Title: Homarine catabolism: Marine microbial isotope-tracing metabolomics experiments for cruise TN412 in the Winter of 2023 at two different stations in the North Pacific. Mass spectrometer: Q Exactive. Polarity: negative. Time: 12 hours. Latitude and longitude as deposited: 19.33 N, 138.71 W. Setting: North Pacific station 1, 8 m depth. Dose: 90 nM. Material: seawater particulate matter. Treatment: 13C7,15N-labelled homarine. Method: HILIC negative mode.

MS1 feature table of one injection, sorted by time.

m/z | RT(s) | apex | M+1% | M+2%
157.011 | 1346 | 3.3e4 | - | -
96.996 | 1346 | 2.5e4 | - | -
113.023 | 1346 | 1.7e4 | - | -
61.009 | 1349 | 3.2e4 | - | -
199.170 | 1351 | 3.9e4 | - | -
256.236 | 1351 | 3.3e4 | - | -
227.012 | 1351 | 2.8e4 | - | -
172.916 | 1353 | 2.0e4 | - | -
228.940 | 1355 | 3.2e4 | - | -
283.630 | 1355 | 3.2e4 | - | -
162.959 | 1356 | 2.2e5 | - | -
228.932 | 1356 | 1.8e5 | - | -
294.904 | 1356 | 8.7e4 | - | -
78.918 | 1356 | 7.4e4 | - | -
204.913 | 1356 | 6.3e4 | - | -
144.975 | 1356 | 4.3e4 | - | -
80.011 | 1356 | 3.7e4 | - | -
328.879 | 1356 | 3.5e4 | - | -
143.071 | 1356 | 3.0e4 | - | -
158.934 | 1356 | 2.5e4 | - | -
148.112 | 1356 | 2.2e4 | - | -
91.029 | 1357 | 1.8e5 | - | -
61.009 | 1357 | 3.8e4 | - | -
214.081 | 1358 | 1.2e5 | - | -
256.891 | 1358 | 2.9e4 | - | -
61.028 | 1359 | 4.7e4 | - | -
146.024 | 1359 | 3.8e4 | - | -
190.918 | 1359 | 2.1e4 | - | -
157.086 | 1359 | 2.1e4 | - | -
282.904 | 1360 | 2.7e4 | - | -
220.936 | 1360 | 2.2e4 | - | -
166.062 | 1360 | 2.0e4 | - | -
234.933 | 1360 | 2.6e4 | - | -
151.039 | 1361 | 2.4e4 | - | -
93.017 | 1362 | 2.6e4 | - | -
172.916 | 1363 | 2.5e4 | - | -
268.933 | 1364 | 2.6e4 | - | -
136.051 | 1366 | 1.5e5 | - | -
148.051 | 1366 | 1.3e5 | - | -
145.051 | 1366 | 1.3e5 | - | -
122.035 | 1366 | 1.1e5 | - | -
144.056 | 1366 | 4.6e4 | - | -
186.078 | 1366 | 4.6e4 | - | -
237.124 | 1366 | 3.4e4 | - | -
61.004 | 1367 | 5.6e4 | - | -
238.891 | 1367 | 3.1e4 | - | -
211.279 | 1367 | 3.0e4 | - | -
292.917 | 1367 | 2.4e4 | - | -
198.966 | 1367 | 2.0e4 | - | -
61.027 | 1368 | 5.1e4 | - | -
167.057 | 1369 | 2.3e4 | - | -
96.996 | 1370 | 3.6e4 | - | -
328.925 | 1370 | 2.2e4 | - | -
61.027 | 1372 | 5.1e4 | - | -
78.918 | 1374 | 4.0e4 | - | -
61.017 | 1375 | 6.6e4 | - | -
212.017 | 1375 | 3.2e4 | - | -
113.023 | 1375 | 2.4e4 | - | -
139.937 | 1375 | 2.2e4 | - | -
156.908 | 1376 | 1.3e5 | - | -
214.080 | 1376 | 1.0e5 | - | -
214.080 | 1377 | 1.1e5 | - | -
194.964 | 1377 | 9.9e4 | - | -
122.035 | 1377 | 8.0e4 | - | -
158.908 | 1377 | 6.4e4 | - | -
117.091 | 1377 | 5.4e4 | - | -
157.909 | 1377 | 3.6e4 | - | -
146.024 | 1377 | 2.8e4 | - | -
212.975 | 1377 | 2.6e4 | - | -
99.044 | 1378 | 1.7e4 | - | -
116.959 | 1380 | 8.5e4 | - | -
80.011 | 1380 | 4.7e4 | - | -
204.913 | 1380 | 3.6e4 | - | -
93.017 | 1380 | 3.3e4 | - | -
84.027 | 1380 | 3.2e4 | - | -
104.024 | 1380 | 3.2e4 | - | -
134.035 | 1381 | 1.9e5 | - | -
254.944 | 1381 | 3.5e4 | - | -
234.933 | 1381 | 3.0e4 | - | -
232.950 | 1381 | 4.6e4 | - | -
98.966 | 1381 | 3.4e4 | - | -
180.077 | 1381 | 2.8e4 | - | -
160.062 | 1381 | 2.4e4 | - | -
98.955 | 1381 | 1.8e4 | - | -
96.008 | 1382 | 8.6e4 | - | -
107.037 | 1382 | 3.8e4 | - | -
115.014 | 1382 | 3.1e4 | - | -
97.028 | 1382 | 2.4e4 | - | -
61.027 | 1383 | 6.0e4 | - | -
160.909 | 1383 | 5.9e4 | - | -
268.933 | 1383 | 4.3e4 | - | -
156.948 | 1383 | 3.4e4 | - | -
133.059 | 1383 | 3.4e4 | - | -
227.011 | 1383 | 3.3e4 | - | -
76.003 | 1384 | 3.9e4 | - | -
165.077 | 1384 | 2.8e4 | - | -
191.093 | 1384 | 2.5e4 | - | -
85.040 | 1385 | 3.3e4 | - | -
119.061 | 1385 | 2.7e4 | - | -
176.046 | 1385 | 2.6e4 | - | -
115.029 | 1385 | 2.5e4 | - | -
203.057 | 1385 | 2.5e4 | - | -
202.073 | 1386 | 5.2e4 | - | -
228.940 | 1387 | 4.1e4 | - | -
211.280 | 1387 | 2.9e4 | - | -
111.019 | 1388 | 1.2e5 | - | -
283.630 | 1388 | 3.4e4 | - | -
212.975 | 1388 | 3.0e4 | - | -
141.001 | 1389 | 7.9e4 | - | -
208.953 | 1389 | 4.6e4 | - | -
168.960 | 1390 | 2.0e5 | - | -
194.952 | 1390 | 1.2e5 | - | -
74.993 | 1390 | 1.1e5 | - | -
78.958 | 1390 | 7.2e4 | - | -
152.983 | 1390 | 6.5e4 | - | -
140.965 | 1390 | 4.4e4 | - | -
214.081 | 1391 | 1.1e5 | - | -
190.918 | 1391 | 4.0e4 | - | -
151.039 | 1391 | 2.9e4 | - | -
254.932 | 1392 | 4.4e4 | - | -
234.945 | 1392 | 4.0e4 | - | -
256.891 | 1393 | 4.6e4 | - | -
94.963 | 1393 | 2.9e4 | - | -
115.920 | 1393 | 2.4e4 | - | -
200.057 | 1393 | 2.2e4 | - | -
222.915 | 1394 | 1.6e5 | - | -
164.939 | 1394 | 2.6e4 | - | -
118.008 | 1395 | 1.5e5 | - | -
190.943 | 1395 | 8.9e4 | - | -
160.964 | 1395 | 6.9e4 | - | -
61.004 | 1395 | 6.1e4 | - | -
234.957 | 1395 | 5.8e4 | - | -
148.961 | 1395 | 3.8e4 | - | -
234.933 | 1397 | 4.7e4 | - | -
98.966 | 1397 | 3.2e4 | - | -
111.937 | 1397 | 2.5e4 | - | -
99.008 | 1399 | 2.3e4 | - | -
74.993 | 1400 | 1.2e5 | - | -
300.905 | 1400 | 6.0e4 | - | -
196.935 | 1400 | 3.9e4 | - | -
300.929 | 1400 | 3.2e4 | - | -
300.916 | 1400 | 3.0e4 | - | -
61.017 | 1400 | 7.2e4 | - | -
212.018 | 1400 | 3.5e4 | - | -
61.009 | 1400 | 3.3e4 | - | -
91.039 | 1400 | 3.1e4 | - | -
61.026 | 1401 | 6.3e4 | - | -
246.930 | 1402 | 3.9e4 | - | -
260.937 | 1402 | 3.7e4 | - | -
204.913 | 1402 | 3.3e4 | - | -
114.019 | 1403 | 1.1e5 | - | -
117.019 | 1403 | 5.5e4 | - | -
78.918 | 1403 | 4.7e4 | - | -
117.045 | 1403 | 3.6e4 | - | -
144.029 | 1403 | 3.5e4 | - | -
190.062 | 1403 | 3.3e4 | - | -
209.068 | 1403 | 2.6e4 | - | -
262.908 | 1404 | 9.9e4 | - | -
162.078 | 1404 | 3.7e4 | - | -
76.981 | 1404 | 2.4e4 | - | -
310.878 | 1405 | 3.9e4 | - | -
180.958 | 1406 | 5.7e4 | - | -
266.930 | 1408 | 1.6e5 | - | -
328.880 | 1408 | 1.0e5 | - | -
207.088 | 1408 | 4.7e4 | - | -
88.039 | 1408 | 4.4e4 | - | -
292.909 | 1408 | 4.2e4 | - | -
199.062 | 1408 | 4.1e4 | - | -
93.000 | 1408 | 2.5e4 | - | -
117.928 | 1409 | 8.0e4 | - | -
135.038 | 1409 | 4.5e4 | - | -
146.024 | 1409 | 4.3e4 | - | -
238.913 | 1409 | 4.2e4 | - | -
168.077 | 1409 | 3.1e4 | - | -
61.010 | 1410 | 5.2e4 | - | -
151.039 | 1410 | 3.7e4 | - | -
219.089 | 1410 | 3.3e4 | - | -
220.084 | 1411 | 3.7e4 | - | -
114.019 | 1412 | 1.8e5 | - | -
394.851 | 1412 | 7.9e4 | - | -
135.067 | 1412 | 5.4e4 | - | -
192.077 | 1412 | 4.4e4 | - | -
412.887 | 1412 | 4.3e4 | - | -
96.911 | 1412 | 4.2e4 | - | -
141.066 | 1412 | 3.8e4 | - | -
176.065 | 1412 | 3.1e4 | - | -
434.844 | 1413 | 8.4e4 | - | -
138.019 | 1413 | 8.0e4 | - | -
478.859 | 1413 | 6.7e4 | - | -
204.089 | 1413 | 5.6e4 | - | -
164.065 | 1413 | 5.1e4 | - | -
169.098 | 1413 | 5.1e4 | - | -
356.885 | 1413 | 4.2e4 | - | -
191.093 | 1413 | 4.2e4 | - | -
146.054 | 1413 | 3.5e4 | - | -
93.028 | 1413 | 3.3e4 | - | -
398.873 | 1414 | 4.3e4 | - | -
383.872 | 1414 | 4.2e4 | - | -
95.979 | 1414 | 3.9e4 | - | -
237.124 | 1414 | 3.6e4 | - | -
